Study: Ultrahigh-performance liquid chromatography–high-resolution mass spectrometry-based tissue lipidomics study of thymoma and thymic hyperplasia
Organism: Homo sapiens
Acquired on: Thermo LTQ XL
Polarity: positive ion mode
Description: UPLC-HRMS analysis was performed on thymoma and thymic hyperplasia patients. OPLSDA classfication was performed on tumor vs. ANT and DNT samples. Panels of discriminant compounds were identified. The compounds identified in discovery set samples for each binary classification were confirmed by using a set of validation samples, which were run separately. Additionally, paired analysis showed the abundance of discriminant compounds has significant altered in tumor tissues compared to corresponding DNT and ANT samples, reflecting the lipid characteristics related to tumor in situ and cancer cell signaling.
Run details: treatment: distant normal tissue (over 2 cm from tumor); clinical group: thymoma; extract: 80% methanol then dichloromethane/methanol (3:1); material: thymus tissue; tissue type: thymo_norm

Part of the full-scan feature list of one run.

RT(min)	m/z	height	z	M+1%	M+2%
17.03	874.997	1.2e4	-	-	-
17.03	902.892	8.1e3	-	-	-
17.03	601.481	7.2e3	-	-	-
17.03	875.098	6.6e3	-	-	-
17.03	827.707	6.5e3	-	-	-
17.03	818.720	5.9e3	-	-	-
17.03	941.828	5.4e3	-	-	-
17.03	524.439	5.1e3	-	-	-
17.04	848.741	2.6e4	-	-	-
17.04	928.857	1.4e4	-	-	-
17.04	958.876	1.2e4	1	55	-
17.04	869.700	8.3e3	-	-	-
17.04	823.781	7.6e3	-	-	-
17.04	756.719	7.4e3	-	-	-
17.04	792.705	7.2e3	-	-	-
17.04	918.806	7.2e3	-	-	-
17.04	601.472	6.1e3	-	-	-
17.06	853.723	2.1e4	-	-	-
17.06	921.726	1.1e4	-	-	-
17.06	768.705	4.8e3	-	-	-
17.06	318.942	4.5e3	-	-	-
17.06	162.148	3.3e3	-	-	-
17.07	151.061	5.2e3	-	-	-
17.09	102.981	3.7e4	-	-	-
17.09	103.092	2.1e4	-	-	-
17.09	978.844	1.5e4	1	82	-
17.09	105.871	6.2e3	-	-	-
17.09	158.963	5.5e3	-	-	-
17.09	265.007	3.3e3	-	-	-
17.09	131.117	3.3e3	-	-	-
17.10	980.860	4.3e4	1	68	28
17.10	1006.874	5.0e3	1	71	-
17.10	106.095	4.7e3	-	-	-
17.12	914.812	2.9e4	-	-	-
17.12	931.766	6.6e3	1	94	-
17.12	841.722	6.4e3	1	57	-
17.12	896.767	5.2e3	-	-	-
17.12	338.340	3.7e3	-	-	-
17.12	228.195	3.6e3	-	-	-
17.12	762.768	3.3e3	-	-	-
17.12	176.106	3.2e3	-	-	-
17.14	942.844	1.3e4	1	76	-
17.14	709.511	4.7e3	-	-	-
17.14	352.247	4.6e3	-	-	-
17.14	815.708	3.9e3	-	-	-
17.14	806.757	3.0e3	-	-	-
17.14	857.697	2.6e3	-	-	-
17.15	867.737	7.3e3	-	-	-
17.15	770.735	5.1e3	-	-	-
17.15	893.755	4.5e3	-	-	-
17.15	684.200	4.3e3	-	-	-
17.15	294.981	3.1e3	-	-	-
17.15	150.112	3.0e3	-	-	-
17.15	157.133	2.6e3	-	-	-
17.17	829.723	2.0e4	1	51	-
17.17	845.696	4.7e3	-	-	-
17.17	908.862	3.8e3	-	-	-
17.17	186.148	3.6e3	-	-	-
17.17	125.070	3.2e3	-	-	-
17.17	393.289	2.6e3	-	-	-
17.17	312.016	2.4e3	-	-	-
17.19	786.769	4.6e3	-	-	-
17.19	846.699	4.6e3	-	-	-
17.19	771.738	4.3e3	-	-	-
17.19	224.956	3.5e3	-	-	-
17.19	832.809	3.2e3	-	-	-
17.19	206.089	2.7e3	-	-	-
17.19	128.070	2.4e3	-	-	-
17.20	824.729	4.6e3	-	-	-
17.22	198.679	5.9e3	-	-	-
17.22	429.198	4.7e3	-	-	-
17.24	876.845	6.5e4	1	59	26
17.24	876.753	4.4e4	-	-	-
17.24	876.885	2.6e4	1	22	30
17.24	904.870	2.0e4	1	41	-
17.24	960.891	1.1e4	-	-	-
17.24	930.893	7.3e3	-	-	-
17.25	103.205	3.7e4	-	-	-
17.25	196.782	2.6e4	-	-	-
17.25	908.771	2.0e4	1	33	-
17.25	877.878	2.0e4	1	39	-
17.25	103.316	1.4e4	-	-	-
17.25	877.034	1.1e4	-	-	-
17.25	905.803	9.9e3	-	-	-
17.25	877.023	9.4e3	-	-	-
17.25	877.114	7.4e3	-	-	-
17.25	226.209	6.0e3	-	-	-
17.25	905.869	5.8e3	-	-	-
17.25	198.685	5.0e3	-	-	-
17.25	196.785	4.0e3	-	-	-
17.27	103.540	4.0e4	-	-	-
17.27	903.850	2.5e4	-	-	-
17.27	219.203	2.1e4	2	18	-
17.27	273.493	1.7e4	-	-	-
17.27	877.685	1.2e4	-	-	-
17.27	225.707	1.1e4	-	-	-
17.27	877.959	1.1e4	-	-	-
17.27	219.453	1.1e4	-	-	-
17.27	917.822	1.1e4	-	-	-
17.27	920.822	8.6e3	-	-	-
17.27	876.547	8.1e3	2	91	-
17.27	618.052	8.0e3	-	-	-
17.27	859.769	8.0e3	-	-	-
17.27	877.990	7.9e3	-	-	-
17.27	225.957	6.9e3	-	-	-
17.27	198.683	6.7e3	-	-	-
17.27	244.190	6.5e3	-	-	-
17.27	196.861	5.9e3	-	-	-
17.27	315.334	5.6e3	-	-	-
17.27	903.716	5.5e3	-	-	-
17.27	219.328	4.9e3	-	-	-
17.27	190.758	4.6e3	-	-	-
17.27	885.786	4.3e3	-	-	-
17.27	222.419	3.9e3	-	-	-
17.27	577.472	3.3e3	-	-	-
17.28	898.730	1.7e4	1	26	-
17.28	198.674	1.4e4	-	-	-
17.28	877.937	1.3e4	-	-	-
17.28	794.687	1.0e4	-	-	-
17.28	429.206	1.0e4	-	-	-
17.28	906.812	9.5e3	-	-	-
17.28	961.896	9.1e3	-	-	-
17.28	198.671	8.0e3	-	-	-
17.28	212.699	7.2e3	-	-	-
17.28	241.429	6.2e3	-	-	-
17.28	871.714	5.2e3	-	-	-
17.28	223.075	4.4e3	-	-	-
17.28	389.396	4.0e3	-	-	-
17.28	198.663	3.3e3	-	-	-
17.30	810.766	4.1e4	1	63	17
17.30	907.767	4.1e4	-	-	-
17.30	196.779	2.5e4	-	-	-
17.30	855.738	2.1e4	1	67	-
17.30	879.837	2.1e4	-	-	-
17.30	902.871	1.9e4	-	-	-
17.30	897.726	1.9e4	-	-	-
17.30	923.741	1.3e4	1	72	-
17.30	881.826	1.1e4	-	-	-
17.30	959.879	8.7e3	-	-	-
17.30	933.783	4.8e3	-	-	-
17.30	946.839	4.7e3	-	-	-
17.30	603.467	3.8e3	-	-	-
17.31	883.759	1.5e4	-	-	-
17.31	577.438	3.0e3	-	-	-
17.33	758.735	3.0e4	1	43	-
17.33	130.122	4.2e3	-	-	-
17.34	980.859	8.8e3	1	74	-
17.34	103.094	3.6e3	-	-	-
17.34	624.625	2.9e3	-	-	-
17.36	236.112	7.2e3	-	-	-
17.36	781.708	2.5e3	-	-	-
17.38	860.804	4.4e3	-	-	-
17.38	845.698	2.8e3	-	-	-
17.39	918.844	6.3e4	1	62	16
17.39	916.828	2.8e4	1	52	-
17.39	982.875	9.7e3	1	73	-
17.41	944.859	1.3e4	1	74	-
17.41	895.766	2.9e3	-	-	-
17.43	873.728	5.8e3	1	76	-
17.43	869.754	3.7e3	-	-	-
17.43	841.794	3.1e3	-	-	-
17.43	844.739	2.7e3	-	-	-
17.43	180.101	2.5e3	-	-	-
17.44	857.753	2.4e4	1	62	-
17.44	909.863	8.6e3	-	-	-
17.44	834.787	7.0e3	1	54	-
17.44	808.771	5.3e3	-	-	-
17.44	798.766	4.5e3	1	72	-
17.44	942.843	4.4e3	-	-	-
17.44	778.760	3.6e3	-	-	-
17.44	888.833	3.1e3	-	-	-
17.44	861.807	2.9e3	-	-	-
17.44	937.894	2.7e3	-	-	-
17.44	213.203	2.5e3	-	-	-
17.46	772.750	8.7e3	1	66	-
17.46	880.867	3.8e3	-	-	-
17.46	952.847	2.4e3	-	-	-
17.48	121.119	8.4e3	-	-	-
17.48	852.757	5.0e3	-	-	-
17.49	935.797	4.8e3	1	88	-
17.51	103.429	2.2e4	-	-	-
17.51	103.540	1.2e4	-	-	-
17.51	984.889	5.8e3	1	74	-
17.51	106.543	2.9e3	-	-	-
17.53	103.653	5.7e4	-	-	-
17.53	103.764	3.3e4	-	-	-
17.53	909.783	3.2e4	1	59	17
17.53	925.757	1.1e4	1	49	23
17.53	899.742	5.8e3	1	77	-
17.53	838.809	3.0e3	-	-	-
17.53	951.771	2.7e3	-	-	-
17.53	778.689	2.6e3	-	-	-
17.54	100.762	6.1e4	-	-	-
17.54	907.823	5.8e3	-	-	-
17.54	226.210	3.9e3	-	-	-
17.54	930.882	2.9e3	-	-	-
17.54	465.375	2.8e3	-	-	-
17.54	988.922	2.7e3	-	-	-
17.54	822.788	2.5e3	-	-	-
17.56	883.769	2.1e4	1	60	28
17.56	904.876	1.3e4	1	59	-
17.56	962.908	3.2e3	-	-	-
17.56	848.803	2.9e3	-	-	-
17.56	146.080	2.6e3	-	-	-
17.58	196.780	1.0e4	-	-	-
17.58	572.486	3.2e3	-	-	-
17.58	316.963	2.7e3	-	-	-
17.61	837.806	3.2e3	-	-	-
17.63	196.782	9.2e3	-	-	-
17.63	121.120	9.0e3	-	-	-
17.63	862.817	6.3e3	-	-	-
17.63	888.834	3.4e3	1	68	-
17.63	891.852	3.1e3	-	-	-
17.64	918.844	1.8e4	-	-	-
17.64	760.750	6.0e3	1	71	-
17.64	916.864	2.5e3	-	-	-
17.66	946.875	1.3e4	-	-	-
17.66	118.122	6.6e3	-	-	-
17.68	892.829	3.6e4	-	-	-
17.68	866.814	2.6e4	-	-	-
17.68	920.860	1.9e4	1	63	-
17.68	836.803	4.9e3	-	-	-
17.68	890.849	4.0e3	-	-	-
17.68	863.820	3.9e3	-	-	-
17.70	100.986	2.7e4	-	-	-
17.70	101.098	1.4e4	-	-	-
17.70	901.757	5.5e3	-	-	-
17.70	864.833	4.4e3	1	49	-
17.70	852.826	3.1e3	-	-	-
17.70	965.733	2.5e3	-	-	-
17.71	885.783	1.6e4	1	59	19
17.71	391.271	2.5e3	-	-	-
17.73	800.782	5.6e3	1	45	-
17.73	807.795	2.9e3	-	-	-
17.75	826.784	3.5e3	-	-	-
17.77	850.816	2.8e3	1	62	-
17.78	960.891	4.2e4	1	63	17
17.78	102.132	2.7e3	-	-	-
17.80	100.762	2.2e4	-	-	-
17.80	103.877	1.3e4	-	-	-
17.80	100.874	1.2e4	-	-	-
17.80	911.799	8.0e3	1	60	-
17.80	196.784	7.0e3	-	-	-
17.80	103.988	4.5e3	-	-	-
17.80	937.815	3.7e3	-	-	-
17.80	927.772	3.6e3	-	-	-
17.82	893.851	2.9e3	-	-	-
17.84	429.224	2.6e3	-	-	-
17.84	965.745	2.4e3	-	-	-
17.85	866.830	4.4e3	1	76	-
17.87	840.813	1.8e4	1	52	18
17.87	892.850	3.9e3	-	-	-
17.89	102.129	8.4e3	-	-	-
17.89	618.077	2.7e3	-	-	-
17.89	950.894	2.4e3	-	-	-
